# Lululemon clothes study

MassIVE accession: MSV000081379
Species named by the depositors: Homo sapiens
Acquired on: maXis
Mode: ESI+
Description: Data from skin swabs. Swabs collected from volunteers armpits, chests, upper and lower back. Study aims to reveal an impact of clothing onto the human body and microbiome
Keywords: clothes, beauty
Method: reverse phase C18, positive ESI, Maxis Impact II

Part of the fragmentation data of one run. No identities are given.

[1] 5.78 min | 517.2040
mass | Height
127.0765 | 138
149.0598 | 1000
155.1165 | 138
193.0886 | 268
195.0998 | 145
228.1295 | 138
233.0786 | 216
307.0939 | 164
307.1211 | 309
351.1439 | 264
399.2007 | 130
462.2932 | 160
498.2715 | 130
515.3012 | 264

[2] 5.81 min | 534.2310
mass | Height
105.0693 | 302
133.1020 | 294
149.0579 | 1000
193.0882 | 325
215.1008 | 310
235.1456 | 349
263.2006 | 373
307.1168 | 563
333.1457 | 294
343.2139 | 421
348.2230 | 357
531.2921 | 341
531.3583 | 444
532.3655 | 341

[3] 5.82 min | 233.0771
mass | Height
81.0680 | 303
91.0533 | 180
99.0471 | 172
101.0590 | 287
123.0784 | 197
135.1153 | 303
151.1021 | 221
162.9666 | 49
177.1617 | 229
188.0679 | 188
217.2676 | 238
233.0755 | 1000

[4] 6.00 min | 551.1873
mass | Height
105.0322 | 94
149.0599 | 1000
150.0607 | 172
157.0926 | 66
177.1122 | 68
193.0865 | 371
201.1410 | 68
229.1481 | 76
231.0724 | 76
341.1005 | 190
342.1111 | 90
423.3059 | 74
495.2813 | 70
548.3550 | 88

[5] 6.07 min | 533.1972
mass | Height
105.0334 | 177
149.0582 | 131
163.0738 | 497
179.0026 | 110
197.0116 | 101
301.1072 | 150
362.1245 | 1000
363.1254 | 137
381.0944 | 120
399.1127 | 112
503.1353 | 280
504.1286 | 113
521.1407 | 147
531.3556 | 126

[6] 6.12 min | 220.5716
mass | Height
105.0330 | 1000
147.9819 | 125
160.9901 | 147
161.9887 | 136
163.0727 | 185
164.0764 | 174
173.0528 | 125
175.0074 | 120
178.9975 | 245
182.9814 | 190
197.0183 | 163
202.0130 | 120
215.0231 | 255
218.0719 | 190

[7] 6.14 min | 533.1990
mass | Height
95.0855 | 107
105.0345 | 238
117.0880 | 126
133.0823 | 134
163.0761 | 310
187.1481 | 104
215.0213 | 131
246.1609 | 104
362.1261 | 1000
397.7081 | 134
399.1086 | 230
503.1305 | 217
504.1360 | 142
521.1472 | 160

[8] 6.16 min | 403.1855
mass | Height
105.0323 | 229
121.1042 | 63
163.0746 | 1000
164.0611 | 61
164.0801 | 128
165.0830 | 81
165.1624 | 61
169.0522 | 63
186.0790 | 61
245.1434 | 88
365.1411 | 61
381.2260 | 83
401.2225 | 130
401.3065 | 61

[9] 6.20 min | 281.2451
mass | Height
85.0991 | 449
111.1160 | 542
125.1336 | 449
133.1037 | 376
137.1283 | 495
163.1483 | 725
165.1248 | 422
179.1430 | 917
189.1639 | 587
193.1558 | 853
217.1933 | 422
240.2105 | 367
245.2242 | 716
263.2378 | 1000

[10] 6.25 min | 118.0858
mass | Height
99.0827 | 286
118.0840 | 1000

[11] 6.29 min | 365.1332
mass | Height
85.0903 | 110
102.0887 | 136
121.1025 | 129
131.0856 | 107
162.0958 | 107
165.0938 | 110
167.0572 | 99
246.2649 | 96
275.1783 | 136
286.1107 | 118
307.2721 | 110
327.2056 | 132
349.2957 | 165
365.1350 | 1000

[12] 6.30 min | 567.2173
mass | Height
107.0884 | 84
133.0872 | 133
177.1147 | 109
291.1947 | 102
291.2315 | 82
335.1882 | 84
347.1105 | 142
372.2250 | 87
445.0968 | 82
445.1864 | 107
551.3398 | 98
562.3552 | 91
565.3232 | 96
567.2205 | 1000

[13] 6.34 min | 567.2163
mass | Height
232.0804 | 140
244.1255 | 120
273.1436 | 112
291.2316 | 106
347.1092 | 342
381.2774 | 101
383.2164 | 98
397.2367 | 123
445.1871 | 174
446.1882 | 104
550.3453 | 104
562.3565 | 98
565.3868 | 115
567.2222 | 1000

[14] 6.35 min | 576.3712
mass | Height
91.0704 | 582
107.0842 | 507
109.1009 | 507
166.0968 | 582
227.1245 | 866
229.1348 | 940
261.1036 | 657
306.2115 | 687
339.2545 | 507
415.2310 | 925
571.0682 | 522
573.3701 | 1000
574.3489 | 672
574.4037 | 597

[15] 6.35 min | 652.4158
mass | Height
163.0758 | 214
165.0937 | 188
184.0730 | 1000
227.1675 | 208
237.1868 | 203
337.1022 | 396
609.3900 | 193
632.3979 | 188
637.3875 | 229
649.4104 | 203
649.4545 | 198
650.4032 | 240
650.4383 | 219
652.4131 | 963

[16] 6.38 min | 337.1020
mass | Height
91.0609 | 258
97.1025 | 164
171.1202 | 164
205.1308 | 182
222.1085 | 170
227.1347 | 157
275.2741 | 201
290.2078 | 182
297.2146 | 157
305.1602 | 189
321.2836 | 164
322.2088 | 138
335.2119 | 170
337.1050 | 1000

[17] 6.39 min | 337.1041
mass | Height
99.0651 | 166
157.0871 | 166
164.1078 | 258
167.1089 | 147
191.1120 | 166
205.1297 | 166
267.1347 | 166
277.0915 | 98
303.1081 | 117
317.2170 | 110
319.2321 | 135
319.2669 | 129
321.1449 | 160
337.1046 | 1000

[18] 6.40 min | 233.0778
mass | Height
81.0699 | 239
142.0593 | 212
160.0765 | 239
171.1230 | 230
191.1203 | 168
193.0717 | 124
206.0706 | 230
233.0813 | 1000

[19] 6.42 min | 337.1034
mass | Height
107.0722 | 139
137.0929 | 174
177.1278 | 139
179.1053 | 174
191.1123 | 181
210.1533 | 215
233.0895 | 174
237.1816 | 174
255.0716 | 257
277.2510 | 153
291.1972 | 153
319.2851 | 160
335.2252 | 174
337.1057 | 1000

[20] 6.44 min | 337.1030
mass | Height
122.1022 | 254
127.0745 | 82
151.0929 | 179
195.0892 | 119
216.1194 | 194
280.2704 | 119
301.0701 | 134
302.2115 | 149
319.2285 | 194
319.2854 | 134
321.2420 | 209
335.2114 | 187
337.1065 | 1000

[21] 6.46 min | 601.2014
mass | Height
85.0942 | 78
124.0817 | 76
159.1181 | 93
219.1392 | 81
227.1073 | 81
233.0820 | 105
273.1737 | 78
274.6936 | 81
381.0974 | 219
382.0960 | 134
400.2483 | 85
532.3080 | 78
598.4703 | 78
601.2059 | 1000

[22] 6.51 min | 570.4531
mass | Height
133.0840 | 275
177.1105 | 275
189.1113 | 291
239.1163 | 196
271.2636 | 254
355.2361 | 196
371.2381 | 376
383.2482 | 333
465.3750 | 222
553.3460 | 302
553.3779 | 222
553.4282 | 339
555.3664 | 206
570.4546 | 1000

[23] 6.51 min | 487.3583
mass | Height
129.0592 | 82
133.0905 | 87
177.1120 | 87
188.1166 | 75
205.1188 | 92
219.0997 | 77
297.2412 | 97
298.2584 | 90
299.1997 | 100
311.2566 | 75
369.3095 | 85
453.2921 | 77
485.3380 | 140
487.3561 | 1000

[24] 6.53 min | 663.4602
mass | Height
133.0749 | 48
179.1308 | 51
184.0755 | 76
275.1965 | 52
323.2618 | 45
357.1868 | 36
388.2297 | 44
454.3399 | 56
482.3200 | 36
619.3763 | 38
642.4404 | 40
642.4788 | 40
661.4492 | 50
663.4628 | 1000

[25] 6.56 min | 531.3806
mass | Height
89.0637 | 36
95.0848 | 44
107.0896 | 55
144.1081 | 43
149.0993 | 50
169.1205 | 37
177.1091 | 40
210.1184 | 42
310.2155 | 39
321.7485 | 37
425.3314 | 41
511.4120 | 57
529.3611 | 107
531.3872 | 1000

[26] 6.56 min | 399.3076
mass | Height
83.0889 | 68
85.0996 | 62
125.1465 | 56
133.0885 | 122
141.0926 | 73
164.0849 | 68
173.0171 | 58
253.0684 | 60
284.0902 | 66
320.3105 | 66
355.1666 | 60
371.6995 | 85
397.2903 | 118
399.3071 | 1000

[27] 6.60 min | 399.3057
mass | Height
99.0814 | 40
109.0497 | 39
129.0898 | 55
129.1102 | 39
133.0914 | 36
134.0973 | 53
135.1463 | 43
151.1129 | 48
223.1350 | 37
265.2677 | 43
365.3130 | 40
381.3190 | 43
397.2924 | 76
399.3107 | 1000

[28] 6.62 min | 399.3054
mass | Height
85.1019 | 49
97.0677 | 52
97.1030 | 36
105.0696 | 71
139.0754 | 52
173.0963 | 41
197.1533 | 55
237.1822 | 36
289.1587 | 44
384.2565 | 57
385.7023 | 55
387.3428 | 39
397.2886 | 77
399.3102 | 1000

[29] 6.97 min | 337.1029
mass | Height
109.0555 | 180
151.0829 | 126
193.1203 | 150
194.1692 | 138
219.1480 | 144
237.2275 | 192
261.0829 | 192
271.1437 | 126
291.2204 | 174
292.1898 | 186
319.2280 | 245
321.2808 | 150
335.2582 | 150
337.1046 | 1000

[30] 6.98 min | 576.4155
mass | Height
124.0440 | 169
156.9999 | 179
179.1025 | 169
220.1013 | 174
253.0749 | 245
257.1910 | 174
314.0860 | 179
361.2804 | 190
365.1327 | 294
397.3429 | 190
434.2783 | 201
545.3718 | 174
574.3125 | 169
576.4189 | 1000

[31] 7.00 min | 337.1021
mass | Height
101.0573 | 153
125.0909 | 182
139.0750 | 113
156.9800 | 79
169.1206 | 103
180.1088 | 138
221.1278 | 103
233.2203 | 108
238.8991 | 148
243.1192 | 143
246.1937 | 118
291.1967 | 128
335.1893 | 202
337.1065 | 1000

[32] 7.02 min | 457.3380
mass | Height
105.0377 | 617
125.1354 | 1000
163.1527 | 567
177.1145 | 567
193.1992 | 500
229.1656 | 533
235.1707 | 533
235.2501 | 533
259.2455 | 483
287.2240 | 467
319.1320 | 483
325.1511 | 483
383.3346 | 967
430.3446 | 683

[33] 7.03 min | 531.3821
mass | Height
177.1145 | 275
182.0865 | 198
187.0974 | 290
191.1094 | 221
196.0915 | 221
213.1286 | 229
246.2405 | 275
249.1333 | 206
319.2249 | 198
414.3104 | 214
449.2417 | 267
473.3116 | 206
513.3994 | 313
531.3768 | 1000

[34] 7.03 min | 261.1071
mass | Height
161.0052 | 184
205.1655 | 264
245.1354 | 192
259.1974 | 192
261.1103 | 1000

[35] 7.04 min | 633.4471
mass | Height
96.0809 | 98
159.1204 | 98
183.9966 | 115
219.1743 | 121
260.1374 | 118
309.1814 | 108
337.0945 | 252
417.2174 | 115
538.3619 | 102
548.3192 | 102
610.3521 | 121
613.4063 | 108
631.4051 | 259
633.4520 | 1000

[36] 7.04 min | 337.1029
mass | Height
95.0491 | 176
111.0799 | 164
175.0794 | 170
177.0030 | 115
179.1476 | 115
216.8924 | 139
220.1247 | 194
283.0404 | 151
293.2116 | 164
312.0841 | 121
317.8983 | 249
318.2144 | 151
335.2579 | 151
337.1062 | 1000

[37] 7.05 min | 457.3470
mass | Height
91.0573 | 150
95.0530 | 127
95.0888 | 204
125.0952 | 115
163.1118 | 138
163.1550 | 123
193.0827 | 115
231.1776 | 119
233.1105 | 138
282.0228 | 112
288.0816 | 119
437.3585 | 150
447.3227 | 115
457.3485 | 1000

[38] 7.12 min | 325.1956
mass | Height
95.0841 | 198
101.0593 | 319
129.1209 | 267
157.0199 | 224
175.1323 | 216
209.1497 | 233
239.0529 | 216
244.1013 | 250
261.2599 | 233
282.3174 | 216
314.1177 | 233
323.2220 | 224
323.2529 | 284
325.2003 | 1000

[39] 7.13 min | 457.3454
mass | Height
85.1052 | 97
97.1008 | 86
133.0879 | 108
149.1334 | 84
276.1743 | 80
286.2225 | 91
327.3058 | 80
330.7520 | 82
351.2082 | 75
351.7185 | 84
439.3377 | 77
449.3199 | 93
450.8133 | 124
457.3515 | 1000

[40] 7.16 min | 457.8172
mass | Height
120.0835 | 789
155.1736 | 597
161.0961 | 684
285.2781 | 1000
349.2278 | 597
351.2044 | 825
375.1936 | 649
423.3191 | 754
430.2492 | 860
435.2787 | 614
436.7674 | 684
449.3065 | 982
449.8071 | 737
456.2160 | 614

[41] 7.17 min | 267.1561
mass | Height
95.0841 | 161
113.1443 | 217
121.0983 | 100
149.0093 | 128
161.1466 | 67
163.1144 | 122
187.1436 | 106
189.1240 | 194
209.1726 | 206
226.2625 | 167
231.1353 | 128
249.1143 | 167
249.1426 | 122
267.1571 | 1000

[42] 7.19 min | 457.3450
mass | Height
91.0563 | 211
95.0939 | 199
109.0639 | 205
137.1331 | 205
177.1226 | 193
210.1100 | 193
333.1978 | 193
395.3273 | 247
425.3400 | 223
437.3176 | 235
449.2800 | 235
449.4530 | 205
449.8500 | 193
457.3504 | 1000

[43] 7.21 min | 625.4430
mass | Height
201.1288 | 145
213.1280 | 214
225.1401 | 179
229.1590 | 256
241.1637 | 239
279.0803 | 145
293.1737 | 214
404.1613 | 145
419.3286 | 244
437.3404 | 432
545.3369 | 162
545.4007 | 1000
546.4061 | 179
625.4484 | 321

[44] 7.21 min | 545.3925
mass | Height
90.0716 | 114
109.0968 | 154
119.0859 | 118
127.0785 | 108
155.0840 | 108
209.1204 | 160
261.1627 | 127
293.1703 | 124
353.1944 | 105
359.2126 | 118
509.3742 | 118
527.3903 | 105
542.2728 | 121
545.3974 | 1000

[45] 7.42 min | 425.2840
mass | Height
85.0389 | 341
99.0849 | 319
101.0632 | 185
107.0782 | 259
155.1388 | 281
183.1440 | 200
223.1309 | 178
265.2468 | 215
269.1891 | 185
282.0394 | 185
285.1853 | 281
291.2268 | 185
423.3008 | 193
425.2866 | 1000

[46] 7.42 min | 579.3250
mass | Height
180.9879 | 298
198.9971 | 210
216.9844 | 507
219.0001 | 195
235.0000 | 408
244.9861 | 309
262.9947 | 864
263.9930 | 298
347.1244 | 173
393.1344 | 165
449.1927 | 401
505.2571 | 320
507.2690 | 206
579.3251 | 1000

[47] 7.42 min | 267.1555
mass | Height
99.1007 | 312
101.0512 | 183
127.1460 | 202
149.0505 | 193
185.1356 | 248
199.1709 | 229
213.1167 | 229
233.2169 | 193
248.1376 | 220
251.0573 | 193
251.2467 | 248
267.1519 | 1000

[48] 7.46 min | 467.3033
mass | Height
89.0445 | 198
133.0847 | 281
187.1542 | 167
210.1152 | 266
249.9381 | 188
315.2369 | 182
333.1750 | 188
337.2295 | 177
343.3350 | 177
360.2356 | 172
456.3171 | 302
456.8128 | 172
465.3028 | 234
467.3088 | 1000

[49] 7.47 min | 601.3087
mass | Height
109.0989 | 316
117.0906 | 291
173.1294 | 291
209.1175 | 308
211.0978 | 248
301.2003 | 265
316.1180 | 333
325.0894 | 256
365.1308 | 291
397.7333 | 256
500.2465 | 265
527.2346 | 342
598.4835 | 316
601.3052 | 1000

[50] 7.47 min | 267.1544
mass | Height
115.0779 | 1000
174.1056 | 667
181.1227 | 767
209.1204 | 700
231.8834 | 800
249.1438 | 1000
258.3191 | 200

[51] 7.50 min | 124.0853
mass | Height
123.0897 | 107
124.0371 | 197
124.0856 | 1000

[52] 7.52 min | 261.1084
mass | Height
169.0922 | 136
190.0264 | 184
252.1983 | 184
261.1102 | 1000

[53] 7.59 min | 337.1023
mass | Height
85.1033 | 144
117.0865 | 118
125.0931 | 100
156.9899 | 83
163.1501 | 109
185.1602 | 131
218.0409 | 140
223.2115 | 79
235.0790 | 96
294.1675 | 157
335.2473 | 109
337.1048 | 1000

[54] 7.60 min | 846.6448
mass | Height
102.0990 | 121
115.1096 | 194
133.1000 | 145
172.8940 | 129
173.1548 | 177
209.1871 | 121
231.2172 | 125
244.1262 | 125
249.2087 | 121
275.2054 | 137
298.9895 | 161
480.2255 | 125
843.5550 | 149
846.6513 | 1000

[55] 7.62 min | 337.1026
mass | Height
267.1671 | 111
321.3125 | 92
335.1921 | 123
335.2177 | 126
337.1049 | 1000

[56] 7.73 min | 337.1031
mass | Height
221.1243 | 135
267.0823 | 95
276.8791 | 86
296.3262 | 131
308.9081 | 99
335.2321 | 68
337.1031 | 1000

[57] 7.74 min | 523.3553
mass | Height
101.0591 | 178
177.1115 | 173
191.0733 | 130
193.1185 | 163
261.1081 | 221
281.0735 | 154
336.2538 | 120
411.3679 | 135
415.0396 | 130
458.1827 | 135
459.1082 | 120
508.3636 | 163
521.3486 | 298
523.3627 | 1000

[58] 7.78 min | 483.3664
mass | Height
97.1004 | 148
125.0960 | 73
152.0778 | 73
173.0951 | 85
185.0836 | 82
189.1113 | 91
201.0042 | 109
227.1288 | 91
310.1373 | 82
323.2960 | 94
480.3396 | 76
481.3459 | 97
481.3853 | 79
483.3671 | 1000

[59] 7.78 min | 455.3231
mass | Height
115.1122 | 702
116.1098 | 524
117.0911 | 774
121.1045 | 274
173.1534 | 1000
175.1337 | 976
176.1405 | 363
191.1280 | 266
191.1555 | 266
214.1553 | 516
231.1925 | 363
233.1688 | 476
233.1748 | 403
369.2603 | 347

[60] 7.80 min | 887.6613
mass | Height
115.1127 | 190
160.1396 | 105
173.1538 | 1000
175.1313 | 130
215.1685 | 99
231.1954 | 551
233.1782 | 105
249.2109 | 163
250.2063 | 99
308.2473 | 117
310.2310 | 99
406.3190 | 99
637.2098 | 108
887.6502 | 196

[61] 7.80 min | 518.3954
mass | Height
110.0873 | 225
123.1163 | 290
125.0967 | 341
189.1624 | 254
214.1239 | 210
227.1239 | 478
245.1375 | 384
249.1584 | 217
261.1053 | 210
313.2735 | 239
467.3168 | 239
483.3755 | 1000
515.3630 | 268
516.3873 | 355

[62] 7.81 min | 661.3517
mass | Height
171.0918 | 140
177.1648 | 218
223.1311 | 168
267.1641 | 145
281.1374 | 140
337.2593 | 145
361.2689 | 151
453.3494 | 140
455.3530 | 145
477.3275 | 235
486.2799 | 168
541.4167 | 190
542.4263 | 179
661.3574 | 1000

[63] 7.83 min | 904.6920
mass | Height
95.0901 | 588
115.1095 | 608
149.0801 | 627
173.1510 | 882
241.1393 | 765
249.2374 | 608
277.1850 | 726
377.2264 | 569
391.2755 | 647
421.2390 | 549
484.0656 | 569
617.3452 | 529
902.5542 | 824
904.6954 | 1000

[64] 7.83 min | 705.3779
mass | Height
117.0953 | 615
233.0959 | 615
239.2381 | 653
301.0942 | 635
311.2482 | 538
319.1893 | 635
365.1028 | 596
372.2033 | 615
380.9837 | 711
402.2634 | 635
447.2649 | 558
491.3222 | 558
586.4429 | 1000
703.4468 | 711

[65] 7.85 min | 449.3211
mass | Height
133.0865 | 240
147.1171 | 165
249.0535 | 247
259.0280 | 196
265.1471 | 171
276.1648 | 127
303.2372 | 127
310.8338 | 177
337.1082 | 190
386.3591 | 139
412.3225 | 146
431.3391 | 158
447.2834 | 152
449.3219 | 1000

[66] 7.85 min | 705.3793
mass | Height
99.0852 | 131
117.0932 | 135
199.0928 | 131
203.1825 | 116
225.1501 | 116
279.1880 | 131
585.4321 | 151
586.4421 | 151
625.5020 | 167
677.4510 | 116
701.4624 | 127
703.5110 | 203
703.6213 | 124
705.3841 | 1000

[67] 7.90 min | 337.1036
mass | Height
133.9744 | 92
176.1588 | 65
255.2367 | 54
267.1542 | 54
281.0337 | 62
319.2277 | 101
321.0556 | 54
335.1894 | 57
335.2579 | 68
337.1031 | 1000

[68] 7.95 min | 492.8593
mass | Height
77.0628 | 246
81.0315 | 317
99.0849 | 253
100.0825 | 246
115.1124 | 944
115.1293 | 260
117.0926 | 634
133.0976 | 289
173.1539 | 1000
174.1632 | 296
231.1939 | 317
249.2085 | 253
272.1937 | 310
330.2374 | 282

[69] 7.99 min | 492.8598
mass | Height
81.0318 | 266
115.1114 | 1000
116.1142 | 170
117.0890 | 237
118.0601 | 183
121.0651 | 178
135.0984 | 154
173.1527 | 706
175.1469 | 149
185.1272 | 178
231.1960 | 510
249.2037 | 154
281.2035 | 224
289.2382 | 199

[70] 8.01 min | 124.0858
mass | Height
124.0346 | 270
124.0877 | 1000

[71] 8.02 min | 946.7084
mass | Height
115.1121 | 224
116.1182 | 125
157.1516 | 121
172.9823 | 134
173.1514 | 1000
175.1349 | 194
231.1972 | 435
233.1757 | 155
249.2034 | 237
307.2603 | 151
365.2925 | 134
454.2686 | 147
468.4483 | 168
946.6997 | 159

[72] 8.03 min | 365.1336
mass | Height
142.0850 | 99
191.1031 | 124
203.0649 | 174
265.1390 | 70
341.1312 | 99
356.8298 | 83
363.2233 | 116
363.2575 | 107
365.1340 | 1000

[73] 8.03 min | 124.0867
mass | Height
84.0535 | 120
124.0869 | 1000

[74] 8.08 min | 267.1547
mass | Height
97.1000 | 264
115.0730 | 160
139.1091 | 229
163.1081 | 125
177.0600 | 257
221.1496 | 174
249.1502 | 118
249.1879 | 160
265.1445 | 139
267.1539 | 1000

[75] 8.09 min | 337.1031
mass | Height
95.0814 | 99
163.1386 | 83
218.8662 | 109
293.2743 | 70
307.2807 | 56
319.2895 | 46
335.1855 | 126
335.3138 | 36
337.1027 | 1000

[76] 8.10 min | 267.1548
mass | Height
83.0831 | 774
95.0760 | 1000
172.9588 | 774
208.1305 | 452
209.1113 | 645
249.0725 | 742
249.1480 | 1000
251.1985 | 774

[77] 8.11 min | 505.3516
mass | Height
115.0798 | 230
115.1161 | 319
116.1076 | 416
117.0688 | 221
117.0925 | 239
173.1500 | 248
175.1288 | 221
218.9496 | 230
236.0164 | 230
249.0977 | 265
250.1013 | 301
251.1859 | 212
307.2679 | 212
505.3457 | 1000

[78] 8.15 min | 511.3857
mass | Height
81.0314 | 159
101.0973 | 178
115.1124 | 1000
116.1158 | 137
117.0909 | 465
118.0935 | 124
173.1539 | 669
174.1584 | 236
175.1317 | 452
231.1970 | 275
233.1765 | 443
251.1843 | 140
291.2160 | 193
349.2532 | 153

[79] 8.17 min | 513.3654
mass | Height
81.0323 | 112
101.0960 | 133
115.0765 | 172
115.1125 | 1000
116.1136 | 117
117.0914 | 621
118.0964 | 119
173.1542 | 880
175.1326 | 500
231.1941 | 179
233.1766 | 436
291.2189 | 159
307.2466 | 149
347.2837 | 127

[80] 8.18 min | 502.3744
mass | Height
99.0815 | 209
115.0766 | 149
115.1130 | 677
117.0911 | 1000
118.0964 | 299
173.1175 | 164
173.1573 | 662
175.1320 | 388
176.1342 | 159
217.1768 | 159
233.1742 | 368
251.1832 | 174
291.2118 | 254
397.8234 | 159

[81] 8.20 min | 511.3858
mass | Height
81.0307 | 139
115.0736 | 175
115.1111 | 513
116.1168 | 134
117.0907 | 456
173.1544 | 1000
174.1580 | 183
175.1338 | 570
231.1956 | 188
233.1756 | 333
234.1815 | 152
249.2011 | 183
251.1874 | 142
365.2826 | 165

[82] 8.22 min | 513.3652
mass | Height
82.0321 | 148
115.1121 | 533
117.0911 | 1000
173.1534 | 974
174.1483 | 188
175.1326 | 323
186.1206 | 157
231.1946 | 214
233.1743 | 502
247.1861 | 157
251.1899 | 157
255.1582 | 205
363.3079 | 148
466.3483 | 162

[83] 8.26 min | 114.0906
mass | Height
114.0895 | 1000

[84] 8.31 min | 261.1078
mass | Height
164.9322 | 51
171.1250 | 237
196.8666 | 186
261.1082 | 1000

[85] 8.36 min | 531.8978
mass | Height
101.0948 | 283
115.0746 | 312
115.1109 | 922
117.0904 | 1000
135.1034 | 181
159.1448 | 181
173.1131 | 195
173.1525 | 288
174.1523 | 161
175.1328 | 366
233.1720 | 507
234.1798 | 185
291.2101 | 380
349.2608 | 181

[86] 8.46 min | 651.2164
mass | Height
115.1010 | 241
129.0907 | 269
151.1138 | 352
266.2844 | 287
277.1430 | 269
295.1536 | 370
337.0364 | 287
337.1017 | 1000
339.1177 | 250
393.1813 | 269
573.4352 | 296
587.9121 | 296
606.7478 | 278
629.3829 | 333

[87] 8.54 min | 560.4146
mass | Height
87.0360 | 118
115.1106 | 347
117.0912 | 798
137.1139 | 131
173.1204 | 229
173.1551 | 431
174.1547 | 178
175.1330 | 1000
177.1358 | 118
231.1950 | 145
233.1710 | 286
291.2229 | 162
309.2258 | 131
349.2639 | 141

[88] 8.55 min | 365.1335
mass | Height
203.0517 | 101
233.1717 | 130
319.0823 | 136
331.2412 | 207
363.1643 | 83
363.2971 | 142
365.1355 | 1000

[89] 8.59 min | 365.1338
mass | Height
95.0842 | 224
119.0797 | 179
159.9180 | 90
233.1747 | 104
239.1639 | 142
243.1018 | 239
267.1350 | 157
285.2833 | 410
325.1656 | 254
362.7317 | 216
363.1187 | 119
363.1870 | 97
363.2212 | 149
365.1326 | 1000

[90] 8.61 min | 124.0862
mass | Height
123.0935 | 114
123.9642 | 126
124.0396 | 211
124.0871 | 1000
124.1150 | 122

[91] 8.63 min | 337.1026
mass | Height
131.0857 | 69
140.0748 | 138
144.9843 | 55
211.1443 | 78
221.1216 | 66
237.2211 | 66
337.1054 | 1000
